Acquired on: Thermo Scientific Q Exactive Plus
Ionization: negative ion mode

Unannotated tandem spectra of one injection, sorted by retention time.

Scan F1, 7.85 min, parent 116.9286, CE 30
62.8040 <626>
71.7197 <614>
88.5019 <778>
97.4381 <1000>

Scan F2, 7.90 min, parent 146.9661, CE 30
61.9884 <1000>
87.9250 <73>
102.8677 <21>
102.9486 <143>

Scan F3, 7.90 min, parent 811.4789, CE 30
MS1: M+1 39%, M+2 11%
61.9883 <1000>
164.8273 <476>
169.8553 <563>
204.0705 <505>
411.7221 <526>
454.8320 <514>
533.1863 <554>
772.8034 <938>

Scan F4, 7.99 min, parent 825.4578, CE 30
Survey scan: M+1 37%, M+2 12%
196.0059 <688>
222.7466 <698>
464.9430 <808>
498.2804 <866>
505.1789 <1000>
772.5156 <998>
799.2421 <964>

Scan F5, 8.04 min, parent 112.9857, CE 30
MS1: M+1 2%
50.2021 <801>
58.8907 <801>
65.6956 <932>
83.4182 <874>
85.3869 <808>
89.7277 <1000>
108.1995 <837>

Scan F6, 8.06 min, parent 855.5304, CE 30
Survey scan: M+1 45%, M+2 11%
61.9882 <1000>
122.0911 <460>
133.0313 <503>
290.2515 <583>
399.2130 <718>
538.5167 <654>
543.8332 <572>
771.5451 <557>
772.2844 <740>
844.4666 <588>

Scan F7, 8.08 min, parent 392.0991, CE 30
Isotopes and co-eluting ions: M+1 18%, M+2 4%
61.9883 <1000>

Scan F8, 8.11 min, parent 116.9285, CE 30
60.2420 <758>
82.4341 <722>
97.4410 <1000>
102.5989 <681>

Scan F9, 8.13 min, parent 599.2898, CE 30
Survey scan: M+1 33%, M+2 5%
59.9917 <11>
61.9883 <13>
75.9588 <13>
79.0670 <13>
96.9597 <40>
110.9908 <13>
198.9333 <15>
490.5984 <14>
536.8763 <14>
599.2890 <1000>

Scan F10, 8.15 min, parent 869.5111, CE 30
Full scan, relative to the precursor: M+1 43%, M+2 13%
124.1320 <618>
222.9371 <1000>
416.9525 <622>
429.4482 <846>
547.2420 <657>

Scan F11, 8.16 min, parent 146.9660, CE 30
61.9883 <1000>
87.9251 <34>
102.9487 <109>
123.9463 <36>

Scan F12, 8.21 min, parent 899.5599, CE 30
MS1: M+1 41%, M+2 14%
138.9136 <645>
167.9426 <646>
250.9076 <603>
725.2424 <750>
772.7175 <1000>
830.5264 <762>

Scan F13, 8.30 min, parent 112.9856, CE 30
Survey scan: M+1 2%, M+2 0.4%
61.6574 <127>
75.8693 <140>
79.5748 <117>
80.6912 <124>
81.8281 <117>
96.6129 <140>
96.7805 <126>
97.4405 <1000>

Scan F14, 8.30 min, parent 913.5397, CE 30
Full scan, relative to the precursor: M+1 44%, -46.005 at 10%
126.1163 <770>
229.9554 <793>
328.2239 <795>
387.2309 <937>
422.1432 <905>
911.9694 <1000>

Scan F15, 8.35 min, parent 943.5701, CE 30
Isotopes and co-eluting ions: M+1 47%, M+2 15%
92.1031 <714>
504.8613 <838>
772.6524 <1000>
869.1312 <984>
908.8062 <909>

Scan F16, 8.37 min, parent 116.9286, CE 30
51.8074 <1000>
56.6925 <765>
70.6505 <655>
70.9733 <717>
84.1974 <646>

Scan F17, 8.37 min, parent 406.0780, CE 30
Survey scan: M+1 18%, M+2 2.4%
61.9884 <1000>

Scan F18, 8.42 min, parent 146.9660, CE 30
61.9883 <1000>
87.9252 <35>
90.9334 <21>
102.9487 <153>
123.9462 <27>

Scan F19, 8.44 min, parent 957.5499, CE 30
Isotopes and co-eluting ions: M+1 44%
69.0037 <1000>
130.1339 <350>
199.2119 <323>
615.5463 <400>
772.5695 <493>
772.8734 <406>

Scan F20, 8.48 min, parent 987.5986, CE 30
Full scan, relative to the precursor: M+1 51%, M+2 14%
222.9828 <761>
303.7735 <595>
425.4077 <727>
772.0283 <1000>
822.9513 <786>

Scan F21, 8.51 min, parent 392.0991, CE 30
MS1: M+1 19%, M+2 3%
61.9884 <1000>

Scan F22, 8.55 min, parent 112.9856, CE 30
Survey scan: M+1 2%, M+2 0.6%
50.4778 <734>
59.7803 <705>
63.6298 <1000>
74.8418 <822>
95.2120 <834>
108.0634 <894>

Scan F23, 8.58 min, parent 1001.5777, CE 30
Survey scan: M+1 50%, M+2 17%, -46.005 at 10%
271.8508 <713>
435.2863 <728>
474.3903 <855>
609.1108 <764>
772.1360 <1000>
936.9234 <958>

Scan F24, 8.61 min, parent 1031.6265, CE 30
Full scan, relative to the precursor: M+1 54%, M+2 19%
152.8330 <646>
174.2153 <581>
772.6932 <1000>
1001.4111 <875>

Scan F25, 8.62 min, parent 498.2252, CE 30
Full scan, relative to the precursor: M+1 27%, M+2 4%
134.0976 <420>
148.0409 <37>
150.0559 <212>
194.0457 <121>
257.1665 <49>
259.1813 <1000>
260.1850 <52>
303.1725 <37>
454.2353 <40>
498.2238 <399>

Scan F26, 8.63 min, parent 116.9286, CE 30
51.4594 <864>
85.6079 <930>
97.6468 <1000>

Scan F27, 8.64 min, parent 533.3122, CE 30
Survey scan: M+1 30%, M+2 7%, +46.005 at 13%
61.9885 <22>
205.1422 <18>
388.2706 <18>
399.2526 <21>
533.3117 <1000>

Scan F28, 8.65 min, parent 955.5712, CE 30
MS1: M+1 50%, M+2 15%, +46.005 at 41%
72.9931 <52>
101.0241 <58>
105.0556 <43>
110.8710 <22>
298.7010 <22>
393.7419 <21>
896.3047 <32>
955.5695 <1000>

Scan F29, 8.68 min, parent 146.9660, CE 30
61.9883 <1000>
87.9251 <47>
102.9487 <104>
123.9462 <20>

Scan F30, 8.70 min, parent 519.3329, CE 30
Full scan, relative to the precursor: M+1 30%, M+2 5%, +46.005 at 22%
61.9882 <17>
129.9680 <12>
165.1294 <15>
242.2278 <13>
301.9688 <13>
454.9574 <16>
488.9451 <14>
519.3329 <1000>

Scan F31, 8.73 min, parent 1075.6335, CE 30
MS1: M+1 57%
411.2169 <795>
526.1787 <815>
550.6827 <870>
711.8773 <824>
771.9349 <1000>
805.1055 <767>
832.8693 <831>

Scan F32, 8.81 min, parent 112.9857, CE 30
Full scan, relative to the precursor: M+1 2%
52.1558 <854>
73.3820 <1000>
78.1886 <673>
89.2870 <805>

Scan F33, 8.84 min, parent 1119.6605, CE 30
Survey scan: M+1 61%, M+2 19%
84.0626 <599>
614.4435 <817>
772.2101 <1000>
994.6357 <760>

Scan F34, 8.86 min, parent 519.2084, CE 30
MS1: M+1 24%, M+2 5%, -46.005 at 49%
67.8821 <1000>
67.8865 <374>
349.6564 <173>
467.2901 <154>

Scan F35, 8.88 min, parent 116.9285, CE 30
66.9563 <920>
97.4394 <1000>

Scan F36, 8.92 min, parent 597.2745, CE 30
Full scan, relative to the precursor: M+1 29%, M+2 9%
61.9883 <25>
88.0686 <15>
96.9599 <490>
220.9310 <16>
597.2731 <1000>

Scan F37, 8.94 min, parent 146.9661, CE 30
58.9590 <20>
61.9883 <1000>
87.9251 <45>
102.8845 <20>
102.9487 <117>
123.9461 <25>

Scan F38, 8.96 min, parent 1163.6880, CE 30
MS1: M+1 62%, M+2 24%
151.1058 <675>
525.6538 <798>
676.3806 <914>
771.7347 <881>
862.0422 <1000>

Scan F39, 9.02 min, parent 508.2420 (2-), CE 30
97.4362 <172>
97.4428 <188>
651.0087 <96>
771.9660 <104>
809.4595 <114>
846.1681 <98>
875.9702 <102>
876.7358 <95>
971.5211 <1000>
972.5219 <504>

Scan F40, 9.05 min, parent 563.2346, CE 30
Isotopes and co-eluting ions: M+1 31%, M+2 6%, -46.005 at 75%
54.7443 <188>
67.8200 <1000>
67.8241 <567>
83.4926 <187>
97.4409 <957>
109.9244 <191>
157.4847 <298>
168.6782 <203>
309.6140 <197>
488.7554 <210>

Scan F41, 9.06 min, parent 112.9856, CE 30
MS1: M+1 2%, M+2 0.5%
55.3747 <228>
55.5516 <206>
67.9204 <1000>
67.9245 <558>
78.9221 <236>
95.4343 <225>
97.4373 <414>

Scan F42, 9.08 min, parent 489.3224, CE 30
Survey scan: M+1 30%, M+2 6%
68.0278 <49>
360.4344 <7>
410.2676 <7>
489.3224 <1000>

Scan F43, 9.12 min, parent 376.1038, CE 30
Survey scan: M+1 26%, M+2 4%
61.9883 <1000>

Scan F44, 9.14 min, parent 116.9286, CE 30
52.9877 <376>
53.1951 <272>
68.4548 <705>
68.4589 <1000>
83.9254 <310>
97.4409 <746>

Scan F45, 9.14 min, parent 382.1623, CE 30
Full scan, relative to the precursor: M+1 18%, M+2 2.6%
61.9884 <1000>
319.1670 <35>

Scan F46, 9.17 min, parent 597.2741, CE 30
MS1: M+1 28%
66.3662 <50>
67.7826 <199>
67.7866 <76>
96.9599 <357>
97.4415 <122>
99.8341 <31>
109.1730 <28>
188.4016 <28>
350.5815 <30>
597.2733 <1000>

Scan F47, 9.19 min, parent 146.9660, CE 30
58.9590 <22>
61.9883 <1000>
87.9253 <55>
97.0312 <22>
97.0893 <20>
102.9488 <162>
123.9470 <50>

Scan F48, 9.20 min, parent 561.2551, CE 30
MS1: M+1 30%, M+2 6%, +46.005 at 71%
59.0138 <81>
61.0294 <26>
105.0554 <42>
121.0294 <1000>
122.0326 <26>
259.1829 <28>
498.2229 <27>
561.2546 <812>

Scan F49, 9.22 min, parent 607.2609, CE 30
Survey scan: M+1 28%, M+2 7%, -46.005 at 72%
61.9879 <1000>
157.8852 <872>
194.1781 <888>
195.8794 <986>

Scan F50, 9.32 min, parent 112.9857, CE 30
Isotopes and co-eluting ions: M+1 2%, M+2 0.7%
55.4897 <938>
55.7232 <1000>
75.3054 <924>

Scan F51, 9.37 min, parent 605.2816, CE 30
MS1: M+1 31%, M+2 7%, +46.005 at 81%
59.0136 <64>
61.0292 <43>
67.9081 <25>
67.9121 <86>
105.0553 <34>
121.0293 <1000>
122.0326 <24>
605.2811 <895>

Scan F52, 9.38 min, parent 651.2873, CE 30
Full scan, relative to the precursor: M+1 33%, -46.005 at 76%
61.9886 <1000>
93.9149 <729>
120.0800 <766>
282.7944 <883>
535.1316 <730>

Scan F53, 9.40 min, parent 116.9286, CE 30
51.2006 <111>
67.8711 <1000>
72.8447 <117>
85.5060 <115>
97.4377 <459>
100.9668 <130>

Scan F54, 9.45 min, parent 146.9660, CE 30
61.9884 <1000>
87.9253 <49>
102.9488 <108>
123.9464 <36>

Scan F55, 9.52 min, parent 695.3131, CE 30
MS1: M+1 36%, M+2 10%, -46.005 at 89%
53.9046 <375>
80.9249 <302>
110.8533 <313>
331.2177 <339>
347.0915 <1000>
429.9966 <354>
536.2006 <358>
542.7010 <351>
649.2546 <573>
651.2681 <475>

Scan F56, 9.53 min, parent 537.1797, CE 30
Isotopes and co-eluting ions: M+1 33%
64.9783 <24>
96.9599 <657>
155.0712 <31>
183.1035 <39>
457.2231 <84>
537.1801 <1000>

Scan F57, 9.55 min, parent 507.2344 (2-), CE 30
83.4609 <83>
97.4380 <287>
111.0084 <93>
367.9120 <91>
403.2053 <516>
403.7052 <135>
807.4354 <228>
808.4496 <99>
969.5051 <1000>
970.5093 <567>

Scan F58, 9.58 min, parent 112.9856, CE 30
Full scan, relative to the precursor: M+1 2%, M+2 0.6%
52.6552 <886>
57.3036 <689>
59.5713 <680>
72.9385 <903>
81.0620 <746>
82.4272 <1000>
83.7975 <920>
95.3983 <809>

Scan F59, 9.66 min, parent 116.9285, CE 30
55.2551 <964>
62.2855 <975>
68.6234 <897>
74.0244 <1000>
107.4210 <962>

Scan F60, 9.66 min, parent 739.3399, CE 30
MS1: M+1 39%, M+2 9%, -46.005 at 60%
70.6164 <1000>
96.2584 <727>
107.0272 <658>
652.4432 <862>
